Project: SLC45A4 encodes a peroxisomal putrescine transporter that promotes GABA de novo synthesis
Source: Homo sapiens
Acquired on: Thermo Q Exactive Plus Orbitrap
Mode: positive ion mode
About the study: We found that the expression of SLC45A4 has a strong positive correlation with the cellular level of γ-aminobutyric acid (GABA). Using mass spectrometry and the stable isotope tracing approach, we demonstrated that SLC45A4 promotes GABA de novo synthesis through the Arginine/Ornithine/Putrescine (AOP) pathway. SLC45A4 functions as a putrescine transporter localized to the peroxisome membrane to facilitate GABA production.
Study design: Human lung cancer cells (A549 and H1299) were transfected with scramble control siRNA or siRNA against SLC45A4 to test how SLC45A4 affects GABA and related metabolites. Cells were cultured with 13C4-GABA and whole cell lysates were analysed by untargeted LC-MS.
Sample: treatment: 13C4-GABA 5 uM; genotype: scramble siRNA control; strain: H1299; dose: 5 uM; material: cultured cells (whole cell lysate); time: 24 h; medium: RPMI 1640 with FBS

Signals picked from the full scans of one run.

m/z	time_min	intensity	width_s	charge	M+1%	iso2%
87.092	7.09	7.7e4	49	-	-	-
166.107	7.09	3.7e4	47	-	-	-
149.013	7.09	3.2e4	19	-	-	-
178.035	7.09	3.2e4	2	-	-	-
92.071	7.10	8.0e4	51	-	-	-
439.041	7.10	4.1e4	16	-	-	-
140.107	7.10	3.2e4	43	-	-	-
232.169	7.11	4.2e4	92	-	-	-
333.152	7.11	3.8e4	108	-	-	-
327.851	7.12	3.3e4	41	-	-	-
416.373	7.14	7.6e4	51	-	-	-
142.086	7.14	3.3e4	43	-	-	-
156.149	7.15	3.9e4	46	-	-	-
117.087	7.16	3.2e4	12	-	-	-
273.253	7.17	5.1e4	32	-	-	-
144.102	7.17	4.3e4	22	-	-	-
194.117	7.18	9.2e4	294	-	-	-
136.091	7.19	2.2e5	9	-	-	-
147.080	7.19	4.1e4	43	-	-	-
240.015	7.20	4.0e4	13	-	-	-
203.091	7.21	3.5e4	106	-	-	-
388.211	7.21	2.2e5	61	1	29	-
343.153	7.21	1.9e5	510	-	-	-
436.341	7.21	1.1e5	39	-	-	-
332.149	7.22	1.7e5	343	-	-	-
399.250	7.22	4.9e4	96	-	-	-
322.018	7.22	4.2e4	13	-	-	-
322.185	7.23	1.5e5	289	-	-	-
431.384	7.23	1.5e5	33	-	-	-
102.055	7.23	1.2e5	26	-	-	-
74.061	7.23	1.0e5	38	-	-	-
184.889	7.23	8.8e4	17	-	-	-
244.190	7.23	8.6e4	104	-	-	-
187.107	7.23	5.4e4	10	-	-	-
135.085	7.23	5.1e4	8	-	-	-
198.185	7.23	5.0e4	43	-	-	-
149.059	7.23	1.7e5	99	-	-	-
156.102	7.23	5.1e4	49	-	-	-
168.102	7.23	4.9e4	522	-	-	-
262.165	7.23	4.3e4	68	-	-	-
437.345	7.23	3.7e4	23	-	-	-
224.881	7.23	3.5e4	13	-	-	-
167.106	7.23	3.5e4	42	-	-	-
265.955	7.24	3.4e4	13	-	-	-
228.195	7.25	2.1e5	110	-	-	-
189.970	7.25	3.7e4	47	-	-	-
277.128	7.25	2.2e5	339	-	-	-
284.185	7.25	1.8e5	83	-	-	-
294.154	7.25	1.5e5	330	-	-	-
246.032	7.26	4.4e4	15	-	-	-
141.066	7.26	4.2e4	34	-	-	-
164.029	7.26	1.2e5	22	-	-	-
157.049	7.26	3.8e4	44	-	-	-
432.387	7.27	3.8e4	27	-	-	-
320.896	7.27	3.8e4	15	-	-	-
258.169	7.27	3.5e4	49	-	-	-
226.180	7.28	1.2e5	102	-	-	-
200.201	7.28	1.0e5	105	-	-	-
121.069	7.28	4.3e4	19	-	-	-
229.199	7.28	3.4e4	37	-	-	-
315.122	7.28	9.5e4	123	-	-	-
166.086	7.28	5.1e4	699	-	-	-
181.133	7.28	3.3e4	42	-	-	-
184.133	7.30	3.3e4	111	-	-	-
247.057	7.30	1.8e5	9	-	-	-
344.157	7.30	5.4e4	135	-	-	-
186.112	7.30	4.0e4	71	-	-	-
269.039	7.31	6.9e4	8	-	-	-
209.153	7.31	3.2e4	38	-	-	-
291.021	7.33	5.0e4	8	-	-	-
173.128	7.34	3.2e4	45	-	-	-
162.907	7.34	1.9e5	39	-	-	-
277.992	7.36	4.5e4	22	-	-	-
338.341	7.37	4.5e4	45	-	-	-
120.056	7.37	3.9e4	50	-	-	-
205.068	7.37	3.6e4	16	-	-	-
194.102	7.37	3.6e4	16	-	-	-
362.998	7.38	6.4e4	20	-	-	-
174.087	7.38	7.2e4	10	-	-	-
195.624	7.38	4.9e4	7	-	-	-
78.040	7.39	3.7e4	13	-	-	-
123.007	7.39	2.4e5	16	-	-	-
280.996	7.39	2.2e5	22	-	-	-
399.177	7.39	6.3e4	20	-	-	-
196.619	7.39	6.1e4	9	-	-	-
239.665	7.40	9.3e4	11	2	31	-
198.993	7.40	7.9e4	14	-	-	-
299.010	7.40	7.6e4	11	-	-	-
224.042	7.40	7.0e4	21	-	-	-
283.033	7.40	5.3e4	14	-	-	-
245.002	7.40	4.0e4	12	-	-	-
110.060	7.40	3.8e4	43	-	-	-
183.015	7.41	1.5e5	18	-	-	-
168.154	7.41	7.1e4	7	-	-	-
175.119	7.41	5.4e4	13	-	-	-
262.924	7.41	3.7e4	16	-	-	-
478.323	7.41	3.1e4	11	-	-	-
205.010	7.41	9.4e4	16	-	-	-
120.003	7.41	5.9e4	12	-	-	-
225.109	7.41	3.8e4	19	-	-	-
228.971	7.43	3.9e4	17	-	-	-
240.019	7.43	1.4e5	18	-	-	-
266.174	7.43	3.3e4	42	-	-	-
219.174	7.45	6.4e4	44	-	-	-
180.011	7.45	3.3e4	19	-	-	-
142.948	7.47	3.4e4	31	-	-	-
164.078	7.48	5.0e4	119	-	-	-
320.988	7.48	4.2e4	21	-	-	-
170.117	7.49	5.6e4	857	-	-	-
173.092	7.51	4.9e4	10	-	-	-
184.003	7.51	3.6e4	25	-	-	-
265.018	7.56	8.7e4	24	-	-	-
356.982	7.64	4.8e4	14	-	-	-
224.979	7.64	4.0e4	21	-	-	-
341.004	7.64	3.8e4	24	-	-	-
136.078	7.65	2.0e5	2	-	-	-
338.967	7.65	6.2e4	11	-	-	-
247.004	7.66	1.2e5	12	-	-	-
279.919	7.66	5.3e4	14	-	-	-
265.955	7.66	3.6e4	11	-	-	-
278.955	7.67	3.6e4	12	-	-	-
282.932	7.67	3.3e4	16	-	-	-
90.073	7.70	2.5e5	2	-	-	-
174.103	7.70	3.5e4	14	-	-	-
273.045	7.70	5.8e4	18	-	-	-
86.060	7.71	2.3e5	2	-	-	-
251.048	7.71	6.2e4	13	-	-	-
349.029	7.71	3.7e4	7	-	-	-
267.026	7.71	1.0e5	6	-	-	-
356.054	7.71	8.6e4	22	-	-	-
220.047	7.72	3.8e4	5	-	-	-
274.051	7.72	2.5e5	26	-	-	-
280.068	7.72	6.9e4	8	-	-	-
325.143	7.72	3.1e4	44	-	-	-
340.077	7.74	3.7e4	6	-	-	-
342.238	7.74	3.9e4	39	-	-	-
258.074	7.75	1.1e5	23	-	-	-
226.049	7.75	8.5e4	19	-	-	-
371.315	7.75	7.4e4	92	-	-	-
310.222	7.75	6.8e4	82	-	-	-
406.131	7.75	4.2e4	12	-	-	-
195.624	7.75	3.9e4	8	-	-	-
391.232	7.75	3.4e4	9	-	-	-
175.119	7.76	6.0e4	23	-	-	-
322.140	7.76	5.5e4	12	-	-	-
388.341	7.76	4.5e4	89	-	-	-
188.128	7.76	4.0e4	54	-	-	-
148.073	7.76	1.3e5	12	-	-	-
530.199	7.76	4.0e4	10	-	-	-
278.131	7.76	3.9e4	47	-	-	-
196.118	7.76	3.6e4	5	-	-	-
170.055	7.76	3.4e4	11	-	-	-
535.176	7.77	1.2e5	9	-	-	-
362.225	7.77	1.2e5	104	-	-	-
344.122	7.77	4.9e4	14	-	-	-
449.127	7.77	4.5e4	15	-	-	-
365.104	7.77	4.1e4	25	-	-	-
337.110	7.77	3.6e4	9	-	-	-
327.851	7.77	3.2e4	2	-	-	-
373.141	7.77	1.5e5	13	-	-	-
214.039	7.77	1.2e5	17	-	-	-
168.154	7.77	1.1e5	12	-	-	-
329.165	7.77	1.0e5	13	-	-	-
125.071	7.77	7.2e4	680	-	-	-
229.067	7.77	5.4e4	18	-	-	-
541.696	7.77	5.2e4	9	-	-	-
152.032	7.78	1.3e5	11	-	-	-
87.054	7.78	9.2e4	11	-	-	-
171.076	7.78	9.0e4	13	-	-	-
274.101	7.78	7.7e4	18	-	-	-
154.162	7.78	5.8e4	4	-	-	-
193.049	7.78	4.3e4	13	-	-	-
251.063	7.78	3.9e4	19	-	-	-
344.135	7.79	2.1e5	11	-	-	-
197.059	7.79	1.7e5	18	-	-	-
107.090	7.79	1.4e5	13	-	-	-
205.129	7.79	1.1e5	14	-	-	-
360.099	7.79	1.0e5	15	-	-	-
420.278	7.79	8.0e4	94	-	-	-
80.050	7.79	6.6e4	13	-	-	-
245.044	7.79	6.3e4	23	-	-	-
512.187	7.79	5.2e4	8	-	-	-
534.169	7.79	4.8e4	11	-	-	-
622.712	7.79	3.8e4	4	-	-	-
252.180	7.79	3.6e4	103	-	-	-
529.158	7.79	3.6e4	6	-	-	-
352.163	7.79	3.5e4	11	-	-	-
528.150	7.79	3.4e4	6	-	-	-
492.215	7.79	3.2e4	2	-	-	-
252.069	7.79	2.4e5	20	-	-	-
367.125	7.79	1.8e5	16	-	-	-
542.201	7.79	1.4e5	10	-	-	-
152.107	7.79	9.3e4	519	-	-	-
157.054	7.79	7.1e4	12	-	-	-
527.190	7.79	6.2e4	6	2	65	-
530.702	7.79	6.2e4	9	-	-	-
490.205	7.79	4.7e4	9	-	-	-
350.141	7.79	3.5e4	13	-	-	-
498.237	7.80	1.8e5	10	1	18	-
151.048	7.80	1.7e5	12	-	-	-
174.071	7.80	1.3e5	12	-	-	-
541.194	7.80	1.2e5	10	-	-	-
288.289	7.80	1.0e5	150	-	-	-
497.231	7.80	9.4e4	8	-	-	-
330.181	7.80	9.3e4	8	-	-	-
187.030	7.80	6.3e4	11	-	-	-
538.185	7.80	5.3e4	10	-	-	-
451.085	7.80	5.1e4	12	-	-	-
73.048	7.80	4.5e4	9	-	-	-
484.186	7.80	4.4e4	8	-	-	-
464.284	7.80	3.8e4	11	-	-	-
157.109	7.80	3.6e4	9	-	-	-
137.076	7.80	3.3e4	10	-	-	-
345.143	7.80	2.6e5	14	1	14	-
152.098	7.80	1.8e5	12	-	-	-
338.117	7.80	1.5e5	13	-	-	-
366.117	7.80	1.2e5	14	-	-	-
350.153	7.80	1.1e5	11	-	-	-
351.147	7.80	1.0e5	15	-	-	-
105.068	7.80	6.3e4	12	-	-	-
232.079	7.80	3.7e4	12	-	-	-
526.222	7.80	3.7e4	4	-	-	-
85.042	7.80	3.2e4	40	-	-	-
491.211	7.81	1.4e5	10	-	-	-
519.214	7.81	9.8e4	8	-	-	-
321.146	7.81	4.7e4	9	-	-	-
118.065	7.81	4.7e4	90	-	-	-
316.226	7.81	3.3e4	42	-	-	-
533.710	7.81	3.2e4	7	2	103	-
177.104	7.81	2.9e5	12	-	-	-
106.093	7.81	2.6e5	13	-	-	-
107.081	7.81	2.2e5	10	-	-	-
238.201	7.81	1.2e5	143	-	-	-
513.194	7.81	1.2e5	10	-	-	-
335.181	7.81	6.0e4	69	-	-	-
710.251	7.81	6.0e4	8	1	50	-
372.135	7.81	5.7e4	12	-	-	-
548.217	7.81	5.0e4	9	-	-	-
224.128	7.81	4.6e4	122	-	-	-
174.080	7.81	4.4e4	13	-	-	-
293.195	7.81	4.0e4	96	-	-	-
208.169	7.81	3.6e4	94	-	-	-
716.268	7.81	3.4e4	6	-	-	-
173.128	7.81	3.3e4	7	-	-	-
301.212	7.81	3.3e4	89	-	-	-
174.047	7.82	8.3e4	11	-	-	-
232.069	7.82	6.8e4	15	-	-	-
538.687	7.82	5.3e4	10	-	-	-
504.241	7.82	5.1e4	7	-	-	-
207.014	7.82	3.9e4	14	-	-	-
328.171	7.82	1.7e5	9	-	-	-
475.234	7.82	4.6e4	7	-	-	-
328.159	7.82	3.5e4	8	-	-	-
157.067	7.83	9.8e4	13	-	-	-
92.037	7.83	9.2e4	111	-	-	-
217.098	7.83	5.6e4	11	-	-	-
307.196	7.83	5.6e4	7	-	-	-
381.253	7.83	5.4e4	111	-	-	-
531.205	7.83	4.0e4	3	-	-	-
182.009	7.83	3.2e4	107	-	-	-
194.056	7.84	2.2e5	13	-	-	-
478.323	7.84	1.2e5	20	-	-	-
186.035	7.84	4.8e4	10	-	-	-
336.310	7.84	4.3e4	91	-	-	-
445.383	7.84	4.0e4	69	-	-	-
155.154	7.84	3.4e4	130	-	-	-
128.071	7.84	4.6e4	19	-	-	-
265.149	7.84	3.8e4	8	-	-	-
141.066	7.84	3.3e4	244	-	-	-
236.092	7.85	1.4e5	20	-	-	-
154.162	7.85	6.1e4	5	-	-	-
178.122	7.85	5.6e4	124	-	-	-
717.274	7.85	4.0e4	8	-	-	-
148.082	7.85	3.4e4	6	-	-	-
526.236	7.85	3.4e4	4	-	-	-
482.259	7.85	5.6e4	9	-	-	-
138.082	7.86	1.1e5	14	-	-	-
401.206	7.86	1.1e5	104	1	30	-
211.148	7.86	8.4e4	11	-	-	-
536.182	7.86	4.8e4	10	-	-	-
292.284	7.86	3.8e4	503	-	-	-
444.379	7.86	1.4e5	110	-	-	-
368.264	7.86	3.6e4	49	-	-	-
520.220	7.87	1.4e5	11	-	-	-
296.243	7.87	3.8e4	43	-	-	-
138.091	7.87	3.4e4	64	-	-	-
135.081	7.88	1.2e5	15	-	-	-
157.049	7.88	3.6e4	57	-	-	-
379.251	7.88	1.6e5	132	-	-	-
154.162	7.88	4.9e4	7	-	-	-
90.055	7.89	6.9e4	121	-	-	-
327.851	7.89	3.4e4	2	-	-	-
147.121	7.90	4.7e4	11	-	-	-
196.154	7.91	1.4e5	146	-	-	-
399.177	7.92	3.3e4	30	-	-	-
257.099	7.92	3.2e4	27	-	-	-
352.305	7.92	3.7e4	282	-	-	-
241.154	7.94	6.8e4	10	-	-	-
259.154	7.94	4.7e4	94	-	-	-
110.060	7.94	4.1e4	62	-	-	-
385.128	7.94	3.6e4	11	-	-	-
161.096	7.95	3.1e4	4	-	-	-
106.050	7.96	2.8e5	18	-	-	-
373.175	7.96	3.9e4	105	-	-	-
190.992	7.98	8.0e4	13	-	-	-
301.098	7.99	3.5e4	10	-	-	-
323.080	7.99	3.7e4	14	-	-	-
92.047	8.00	3.9e4	15	-	-	-
132.089	8.00	3.2e4	58	-	-	-
330.107	8.01	3.4e4	12	-	-	-
155.100	8.01	3.6e4	3	-	-	-
346.084	8.04	7.5e4	13	-	-	-
208.025	8.04	5.1e4	36	-	-	-
327.851	8.04	3.1e4	14	-	-	-
330.118	8.06	4.2e4	12	-	-	-
171.016	8.07	6.4e4	11	-	-	-
352.100	8.08	3.9e4	12	-	-	-
154.021	8.08	4.9e4	20	-	-	-
132.102	8.09	1.0e5	185	-	-	-
324.102	8.09	8.5e4	13	-	-	-
391.233	8.10	3.7e4	17	-	-	-
116.034	8.10	8.1e4	23	-	-	-
87.056	8.11	2.3e5	29	-	-	-
286.248	8.12	4.1e4	107	-	-	-
134.064	8.13	1.2e5	25	-	-	-
88.040	8.13	3.7e4	29	-	-	-
230.007	8.14	4.7e4	19	-	-	-
303.061	8.18	5.4e4	18	-	-	-
192.998	8.18	3.4e4	19	-	-	-
107.967	8.20	5.2e4	28	-	-	-
253.010	8.20	1.9e5	25	-	-	-
259.027	8.20	3.5e4	16	-	-	-
162.907	8.21	7.1e4	42	-	-	-
325.043	8.22	5.0e4	16	-	-	-
128.954	8.22	1.4e5	46	-	-	-
237.033	8.22	7.5e4	22	-	-	-
335.013	8.23	7.8e4	25	-	-	-
160.133	8.23	6.3e4	11	-	-	-
212.034	8.24	1.3e5	26	-	-	-
101.060	8.24	5.2e4	94	-	-	-
215.051	8.27	8.2e4	28	-	-	-
253.060	8.30	4.9e4	25	-	-	-
296.065	8.32	1.2e5	5	-	-	-
428.110	8.33	3.3e4	6	-	-	-
277.083	8.33	3.8e4	5	-	-	-
438.081	8.33	3.6e4	8	-	-	-
356.078	8.34	1.8e5	8	1	13	-
362.094	8.34	5.5e4	7	-	-	-
340.100	8.34	5.3e4	7	-	-	-
378.059	8.34	4.5e4	6	-	-	-
362.082	8.34	3.5e4	6	-	-	-
231.028	8.37	1.2e5	30	-	-	-
133.086	8.37	3.9e4	690	-	-	-
224.979	8.38	3.4e4	40	-	-	-
410.999	8.39	4.2e4	26	-	-	-
180.109	8.40	3.5e4	37	-	-	-
320.896	8.45	4.0e4	15	-	-	-
302.973	8.45	4.4e4	37	-	-	-
184.003	8.45	4.1e4	42	-	-	-
263.984	8.45	3.3e4	34	-	-	-
322.005	8.45	3.2e4	27	-	-	-
206.027	8.46	1.4e5	37	-	-	-
420.970	8.47	1.3e5	15	-	-	-
247.004	8.47	1.2e5	38	-	-	-
279.919	8.47	6.8e4	32	-	-	-
282.932	8.47	5.9e4	33	-	-	-
322.989	8.48	8.5e4	25	-	-	-
197.992	8.48	3.5e4	29	-	-	-
265.955	8.48	3.2e4	37	-	-	-
168.123	8.48	2.8e5	699	-	-	-
297.990	8.48	2.3e5	25	-	-	-
142.035	8.48	1.2e5	71	-	-	-
344.984	8.48	6.9e4	34	-	-	-
404.992	8.48	5.2e4	24	-	-	-
240.002	8.48	3.7e4	26	-	-	-
338.967	8.49	2.7e5	25	-	-	-
379.993	8.49	8.1e4	24	-	-	-
496.956	8.49	6.2e4	10	-	-	-
239.018	8.50	7.2e4	29	-	-	-
280.953	8.50	6.5e4	31	-	-	-
278.955	8.50	4.8e4	35	-	-	-
237.978	8.50	3.3e4	27	-	-	-
480.978	8.51	3.7e4	11	-	-	-
198.989	8.52	9.6e4	32	-	-	-
364.016	8.52	5.2e4	25	-	-	-
213.970	8.52	3.7e4	28	-	-	-
185.046	8.54	3.8e4	66	-	-	-
361.041	8.55	6.2e4	8	-	-	-
323.039	8.55	4.1e4	23	-	-	-
188.175	8.55	2.9e5	41	-	-	-
263.061	8.55	8.1e4	7	-	-	-
339.059	8.55	6.3e4	8	-	-	-
391.233	8.55	3.6e4	9	-	-	-
260.027	8.55	3.3e4	6	-	-	-
167.055	8.55	3.3e4	45	-	-	-
238.045	8.56	9.9e4	6	-	-	-
212.052	8.56	3.8e4	6	-	-	-
336.012	8.56	3.6e4	6	-	-	-
279.038	8.57	1.1e5	7	-	-	-
386.278	8.57	4.1e4	10	-	-	-
